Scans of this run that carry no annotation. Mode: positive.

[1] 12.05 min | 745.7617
peak_mz | 159.1215 | 198.8648 | 256.8235 | 312.7917 | 314.7804 | 316.7805 | 365.7867 | 367.7873 | 369.7791 | 370.7411 | 371.7717 | 372.7381 | 374.7336 | 422.7841 | 425.7431 | 427.7374 | 428.6987 | 429.7310 | 430.7006 | 432.6860 | 478.7432 | 513.1854
RelativeIntensity | 1500 | 1565 | 1826 | 1522 | 2566 | 1913 | 1522 | 1673 | 3022 | 3239 | 1673 | 9999 | 2065 | 1870 | 3261 | 3501 | 5693 | 2739 | 3501 | 1870 | 2610 | 1478

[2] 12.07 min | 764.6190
peak_mz | 80.9444 | 166.8742 | 196.8616 | 254.8248 | 256.8230 | 312.7834 | 372.7395 | 374.7321 | 428.6991 | 430.6953 | 432.6981 | 434.6889 | 486.6574 | 488.6529 | 490.6505 | 546.6110 | 548.6086 | 550.6098 | 552.6129 | 604.5715 | 606.5679 | 608.5735
RelativeIntensity | 2583 | 1838 | 2712 | 4594 | 4594 | 2561 | 3325 | 2932 | 2712 | 4792 | 5668 | 4704 | 3589 | 6103 | 4025 | 3545 | 9999 | 6518 | 2341 | 3347 | 4880 | 1969

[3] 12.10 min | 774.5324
peak_mz | 254.8230 | 256.8216 | 258.8180 | 283.2610 | 312.7798 | 312.8270 | 370.7401 | 372.7370 | 374.7350 | 376.7298 | 428.7032 | 430.6945 | 432.6908 | 434.6876 | 488.6556 | 490.6524 | 492.6514 | 546.6182 | 548.6110 | 550.6016 | 550.6301 | 554.6050
RelativeIntensity | 6786 | 9999 | 3379 | 2688 | 2492 | 2741 | 7231 | 4238 | 3130 | 2215 | 3213 | 8227 | 6259 | 4128 | 3545 | 3379 | 4543 | 4487 | 2741 | 2824 | 5097 | 2355

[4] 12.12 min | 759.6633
peak_mz | 198.8598 | 254.8209 | 256.8226 | 314.7758 | 370.7394 | 372.7391 | 374.7329 | 376.7413 | 414.8789 | 428.6999 | 430.6988 | 432.6945 | 434.6892 | 436.6759 | 486.6524 | 488.6584 | 490.6509 | 492.6521 | 544.6200 | 546.6139 | 548.6086 | 550.6021
RelativeIntensity | 1540 | 2671 | 3449 | 1521 | 1656 | 2573 | 3254 | 1734 | 1345 | 2983 | 2905 | 1365 | 2925 | 1326 | 3586 | 4055 | 9999 | 7856 | 2573 | 7016 | 5693 | 4482

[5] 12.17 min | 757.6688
peak_mz | 256.8199 | 260.8134 | 370.7417 | 372.7390 | 374.7374 | 376.7327 | 385.7468 | 386.7157 | 428.7015 | 430.6982 | 432.6937 | 434.6898 | 436.6867 | 486.6587 | 488.6567 | 490.6538 | 492.6538 | 494.6511 | 543.6705 | 544.6146 | 546.6141 | 548.6146
RelativeIntensity | 2315 | 1278 | 1909 | 1399 | 1714 | 1368 | 1354 | 1504 | 2315 | 1820 | 3532 | 3008 | 2420 | 1218 | 6103 | 9999 | 3579 | 1925 | 1623 | 1684 | 2481 | 2722

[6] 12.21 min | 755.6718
peak_mz | 117.0944 | 196.8671 | 254.8227 | 256.8185 | 314.7791 | 370.7416 | 372.7339 | 427.7350 | 428.6992 | 430.6967 | 432.6981 | 434.6926 | 436.6916 | 438.6880 | 485.6990 | 486.6586 | 488.6553 | 490.6555 | 492.6516 | 546.6088 | 637.3141 | 639.4587
RelativeIntensity | 1355 | 2749 | 3549 | 3779 | 1412 | 2385 | 2175 | 2462 | 2614 | 5190 | 3930 | 5248 | 2309 | 1450 | 1488 | 3396 | 9638 | 9999 | 2729 | 4140 | 1297 | 1317

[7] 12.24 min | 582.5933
peak_mz | 97.0992 | 124.0829 | 200.1341 | 200.8546 | 220.0526 | 226.1990 | 256.8193 | 281.2917 | 282.2780 | 283.3212 | 283.8467 | 290.0763 | 299.3069 | 351.1529 | 435.3092 | 442.8609 | 456.3357 | 537.5623 | 539.0132 | 579.5080 | 579.5961 | 580.2520
RelativeIntensity | 1255 | 1315 | 1036 | 1016 | 1235 | 1315 | 1036 | 3923 | 9999 | 1095 | 1036 | 1693 | 2868 | 1295 | 1056 | 1215 | 1215 | 1653 | 1036 | 1215 | 1135 | 1056

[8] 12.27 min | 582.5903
peak_mz | 80.9461 | 146.0656 | 180.8977 | 196.8675 | 197.0829 | 198.9991 | 199.9621 | 200.8551 | 203.8884 | 256.8247 | 271.2754 | 281.2930 | 282.2795 | 283.2805 | 283.3205 | 283.3473 | 284.2682 | 299.3050 | 300.7072 | 310.3034 | 356.8482 | 579.4912
RelativeIntensity | 2063 | 1323 | 1323 | 4126 | 1300 | 1390 | 1457 | 2534 | 1300 | 1345 | 1972 | 2871 | 9999 | 3969 | 3005 | 1435 | 1435 | 7240 | 1479 | 1929 | 1479 | 2063

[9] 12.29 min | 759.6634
peak_mz | 233.0242 | 254.8248 | 256.8231 | 258.8192 | 312.7773 | 370.7403 | 372.7399 | 374.7381 | 428.6983 | 430.6951 | 432.6906 | 434.6868 | 436.6905 | 486.6595 | 487.7033 | 488.6542 | 490.6544 | 544.6194 | 545.6479 | 546.6135 | 548.6132 | 604.5705
RelativeIntensity | 1390 | 1507 | 3349 | 1608 | 1959 | 2143 | 2010 | 2512 | 1893 | 3049 | 1876 | 4255 | 1759 | 1859 | 1959 | 4438 | 9999 | 3249 | 1457 | 4438 | 5746 | 1423

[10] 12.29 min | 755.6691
peak_mz | 196.8623 | 254.8220 | 256.8193 | 258.8098 | 291.2114 | 316.7685 | 374.7310 | 428.7029 | 430.6969 | 432.6942 | 434.6882 | 436.6844 | 485.6930 | 486.5266 | 486.6631 | 487.6987 | 488.6549 | 490.6509 | 492.6521 | 543.6545 | 544.6144 | 546.6115
RelativeIntensity | 2129 | 2463 | 2715 | 1545 | 1482 | 1461 | 1732 | 1711 | 4050 | 7392 | 4238 | 1482 | 3235 | 1482 | 3737 | 2004 | 7016 | 9999 | 5136 | 2108 | 3361 | 2629

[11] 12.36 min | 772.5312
peak_mz | 195.0044 | 254.8248 | 256.8194 | 258.8214 | 314.7783 | 316.7786 | 318.7902 | 370.7421 | 372.7390 | 374.7351 | 428.6989 | 430.6930 | 432.6908 | 436.6860 | 453.7737 | 488.6580 | 492.6517 | 546.6108 | 548.6093 | 604.5699 | 608.5597 | 610.5653
RelativeIntensity | 3259 | 9999 | 5000 | 5756 | 4240 | 2641 | 2444 | 2893 | 3652 | 3484 | 4887 | 5170 | 4858 | 2978 | 2500 | 3623 | 4633 | 4296 | 9296 | 2810 | 3286 | 2754

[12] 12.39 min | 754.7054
peak_mz | 200.8584 | 254.8220 | 256.8219 | 258.8139 | 260.8145 | 370.7469 | 372.7378 | 374.7360 | 380.8030 | 428.6966 | 430.6968 | 432.6936 | 434.6904 | 436.6877 | 485.6891 | 486.6584 | 487.6904 | 488.5898 | 488.6560 | 490.6525 | 544.6089 | 546.6122
RelativeIntensity | 1664 | 4523 | 3974 | 2069 | 2029 | 1723 | 3488 | 2394 | 1460 | 2656 | 7485 | 9999 | 5698 | 3122 | 3733 | 2617 | 2413 | 1481 | 7665 | 7299 | 1947 | 2636

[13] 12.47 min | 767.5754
peak_mz | 214.9861 | 254.8238 | 256.8164 | 258.8178 | 314.7893 | 372.7403 | 374.7299 | 422.7873 | 428.6985 | 430.6936 | 432.6909 | 446.6833 | 488.6505 | 490.6503 | 492.6509 | 548.6114 | 550.6057 | 552.6027 | 606.5734 | 608.5656 | 610.5600 | 664.5220
RelativeIntensity | 1804 | 5458 | 9999 | 2282 | 2009 | 2832 | 2146 | 1804 | 2990 | 5068 | 4589 | 2624 | 2763 | 5341 | 4543 | 4978 | 1689 | 3608 | 2602 | 2944 | 2693 | 2101

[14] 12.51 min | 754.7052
peak_mz | 233.0270 | 254.8288 | 256.8198 | 258.8163 | 372.7385 | 374.7357 | 376.7262 | 427.7436 | 428.7001 | 429.7372 | 430.6963 | 432.6939 | 434.6905 | 434.7410 | 483.6964 | 485.6902 | 486.6528 | 487.6903 | 488.6576 | 490.6522 | 544.6176 | 546.6104
RelativeIntensity | 1492 | 3318 | 4209 | 1626 | 2004 | 2673 | 2160 | 2226 | 2383 | 3474 | 8954 | 9999 | 9398 | 2004 | 1670 | 1693 | 3496 | 2583 | 9198 | 8730 | 2472 | 2783

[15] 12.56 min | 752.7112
peak_mz | 254.8245 | 256.8229 | 258.8195 | 314.7876 | 370.7412 | 372.7347 | 374.7352 | 376.7316 | 428.7008 | 429.7297 | 430.6988 | 432.6937 | 434.6874 | 436.6883 | 474.2724 | 481.7112 | 483.7009 | 485.6970 | 486.6576 | 487.6924 | 488.6627 | 490.6516
RelativeIntensity | 3564 | 1803 | 2306 | 2264 | 1803 | 1865 | 2514 | 5283 | 2452 | 1551 | 9999 | 7924 | 2683 | 1844 | 1531 | 1593 | 1949 | 2956 | 3542 | 2264 | 5976 | 1614

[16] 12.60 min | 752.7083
peak_mz | 198.8639 | 233.0225 | 244.7822 | 254.8254 | 256.8199 | 258.8221 | 349.0927 | 370.7430 | 372.7394 | 376.7328 | 427.7362 | 428.6969 | 429.7390 | 430.6980 | 432.6937 | 434.6939 | 483.7060 | 485.6936 | 486.6588 | 487.6938 | 488.6574 | 490.6501
RelativeIntensity | 1481 | 2832 | 1545 | 3261 | 1781 | 2790 | 1716 | 3112 | 2917 | 3562 | 1953 | 2597 | 1695 | 9999 | 8388 | 5019 | 2983 | 2016 | 3347 | 1695 | 5942 | 4355

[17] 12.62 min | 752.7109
peak_mz | 254.8271 | 256.8223 | 312.7777 | 370.7383 | 372.7390 | 374.7400 | 376.7332 | 427.7390 | 428.7037 | 429.7376 | 430.6943 | 432.6925 | 434.6895 | 436.6933 | 483.6949 | 484.7318 | 485.6975 | 486.6573 | 488.6536 | 490.6500 | 492.6530 | 538.7050
RelativeIntensity | 1806 | 3591 | 3298 | 2395 | 3235 | 1512 | 4643 | 2247 | 5107 | 2583 | 8778 | 9999 | 2710 | 1492 | 4328 | 1681 | 4370 | 6742 | 7480 | 1891 | 1806 | 2142

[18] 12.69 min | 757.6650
peak_mz | 198.8601 | 254.8228 | 256.8166 | 312.7842 | 374.7287 | 428.6985 | 430.7003 | 432.6968 | 434.6902 | 436.6839 | 485.6970 | 486.6609 | 488.6553 | 489.6902 | 490.6511 | 492.6501 | 541.6663 | 543.6524 | 545.6514 | 546.6126 | 546.6763 | 548.6168
RelativeIntensity | 1546 | 2023 | 3076 | 2484 | 3354 | 1924 | 2220 | 5000 | 3257 | 3340 | 1448 | 2055 | 9999 | 1415 | 6659 | 2812 | 1365 | 1891 | 2106 | 4375 | 1431 | 1382

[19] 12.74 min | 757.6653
peak_mz | 80.9446 | 196.8627 | 254.8220 | 256.8201 | 299.0627 | 314.7801 | 370.7408 | 372.7327 | 374.7337 | 430.7007 | 432.6969 | 434.6906 | 436.6881 | 486.6672 | 488.6580 | 489.6925 | 490.6513 | 492.6513 | 494.7080 | 544.6205 | 546.6143 | 548.6066
RelativeIntensity | 1631 | 1611 | 2407 | 4038 | 1709 | 1864 | 2485 | 2291 | 1844 | 3942 | 4563 | 2717 | 1999 | 1903 | 8212 | 1534 | 9999 | 7494 | 1825 | 2680 | 3923 | 1689

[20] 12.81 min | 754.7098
peak_mz | 196.8723 | 198.8589 | 254.8255 | 256.8220 | 258.8230 | 370.7357 | 372.7376 | 374.7367 | 376.7275 | 424.6512 | 428.7001 | 429.7270 | 430.6969 | 432.6975 | 434.6909 | 436.6848 | 485.7014 | 486.6628 | 487.6969 | 488.6577 | 490.6534 | 492.6548
RelativeIntensity | 1094 | 1999 | 2328 | 3139 | 1452 | 1703 | 1546 | 3391 | 1125 | 1266 | 1296 | 1422 | 6689 | 9999 | 6376 | 1282 | 1125 | 3313 | 1250 | 5610 | 5781 | 2671

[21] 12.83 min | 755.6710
peak_mz | 196.8676 | 233.0280 | 254.8259 | 256.8214 | 262.9502 | 312.7818 | 372.7430 | 374.7474 | 376.7321 | 428.7036 | 430.6979 | 431.7291 | 432.6949 | 434.6883 | 436.6920 | 485.6965 | 486.6582 | 488.6591 | 490.6538 | 492.6577 | 541.6568 | 546.6168
RelativeIntensity | 2136 | 1784 | 4470 | 3347 | 1717 | 2136 | 2666 | 3745 | 2929 | 3745 | 4448 | 2136 | 9999 | 3899 | 2951 | 1608 | 5771 | 7929 | 7709 | 2556 | 2291 | 2489

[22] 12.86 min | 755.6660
peak_mz | 213.1714 | 254.8215 | 256.8184 | 258.8174 | 312.7957 | 328.7938 | 370.7388 | 372.7383 | 374.7295 | 428.6958 | 430.6965 | 432.6905 | 434.6897 | 436.6886 | 478.5789 | 486.6568 | 487.6933 | 488.6546 | 490.6517 | 490.7313 | 544.6188 | 546.6172
RelativeIntensity | 1505 | 3676 | 4602 | 1592 | 1720 | 1527 | 2408 | 2839 | 3591 | 2861 | 7612 | 7699 | 2408 | 2495 | 1505 | 2666 | 1592 | 9999 | 7441 | 2344 | 2171 | 2344

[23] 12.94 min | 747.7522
peak_mz | 173.9820 | 190.0204 | 200.8660 | 221.1333 | 254.8248 | 256.8217 | 258.8149 | 314.7804 | 335.9263 | 369.7818 | 370.7419 | 372.7390 | 374.7335 | 376.7299 | 422.7784 | 425.7419 | 427.7373 | 428.6972 | 430.6930 | 432.6938 | 480.7379 | 483.7046
RelativeIntensity | 1860 | 2093 | 1860 | 2093 | 3110 | 2325 | 2470 | 2325 | 1889 | 3982 | 4826 | 8866 | 9999 | 2500 | 3110 | 5317 | 2121 | 7236 | 6948 | 2267 | 2180 | 3051

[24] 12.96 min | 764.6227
peak_mz | 118.1291 | 196.8660 | 198.8592 | 254.8237 | 256.8192 | 370.7469 | 372.7387 | 428.7043 | 430.6991 | 432.6943 | 434.6943 | 486.6551 | 488.6555 | 490.6541 | 546.6140 | 548.6146 | 550.6155 | 552.6084 | 554.6086 | 602.5881 | 604.5720 | 606.5727
RelativeIntensity | 2149 | 3274 | 2400 | 5898 | 4523 | 1975 | 2949 | 3149 | 3549 | 4475 | 3449 | 2749 | 6498 | 6049 | 4575 | 9999 | 5873 | 4375 | 2876 | 2425 | 6122 | 3049

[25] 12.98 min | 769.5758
peak_mz | 198.8619 | 254.8247 | 256.8187 | 258.8190 | 314.7775 | 316.7723 | 370.7462 | 372.7368 | 374.7406 | 430.6976 | 432.6946 | 434.7096 | 436.6924 | 486.6530 | 488.6599 | 490.6515 | 548.6098 | 552.6125 | 554.5928 | 606.5669 | 608.5668 | 610.5690
RelativeIntensity | 2342 | 2082 | 6049 | 2213 | 2169 | 1909 | 2495 | 2907 | 2646 | 3601 | 2776 | 2558 | 2863 | 4121 | 4511 | 9999 | 3686 | 3579 | 1692 | 2256 | 1931 | 1756

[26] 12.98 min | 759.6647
peak_mz | 156.8732 | 219.0810 | 254.8203 | 256.8212 | 258.8173 | 314.7759 | 362.9324 | 370.7408 | 428.7003 | 430.6935 | 432.6913 | 434.6893 | 486.6601 | 486.8217 | 488.6559 | 490.6511 | 492.6529 | 494.6503 | 544.6238 | 546.6212 | 548.6104 | 550.6092
RelativeIntensity | 1525 | 1548 | 3117 | 3278 | 3950 | 1963 | 1593 | 1501 | 2910 | 3972 | 4572 | 4226 | 2817 | 1548 | 3833 | 8612 | 5844 | 3811 | 2309 | 9999 | 6005 | 1662

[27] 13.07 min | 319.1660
peak_mz | 80.9677 | 106.0628 | 107.0611 | 134.9993 | 148.0957 | 177.1055 | 185.0901 | 197.0900 | 213.1129 | 214.1160 | 216.0954 | 237.1129 | 239.0926 | 246.0867 | 257.0166 | 258.1396 | 260.1107 | 277.1243 | 278.1356 | 281.1502 | 301.1525 | 319.1654
RelativeIntensity | 1698 | 1189 | 2272 | 1210 | 1316 | 1210 | 1295 | 1295 | 9789 | 2292 | 1210 | 2229 | 1189 | 1295 | 1210 | 1167 | 1252 | 1422 | 3440 | 1359 | 1210 | 9999

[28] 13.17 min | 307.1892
peak_mz | 110.0758 | 123.0928 | 124.0855 | 131.0604 | 147.0886 | 148.0852 | 151.0885 | 166.1001 | 176.0752 | 183.1185 | 184.0854 | 190.0987 | 194.1334 | 198.0891 | 207.1261 | 208.1227 | 213.1106 | 225.0731 | 237.8770 | 240.1172 | 253.1370 | 265.1167
RelativeIntensity | 1783 | 1460 | 2433 | 2108 | 1460 | 5214 | 1432 | 1730 | 1676 | 1351 | 2297 | 2810 | 1324 | 1540 | 9999 | 1405 | 1324 | 1351 | 1514 | 1405 | 1460 | 1378

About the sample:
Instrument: maXis
Run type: blank
Method: maXis QTOF
Data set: Coral Interface Metabolomics
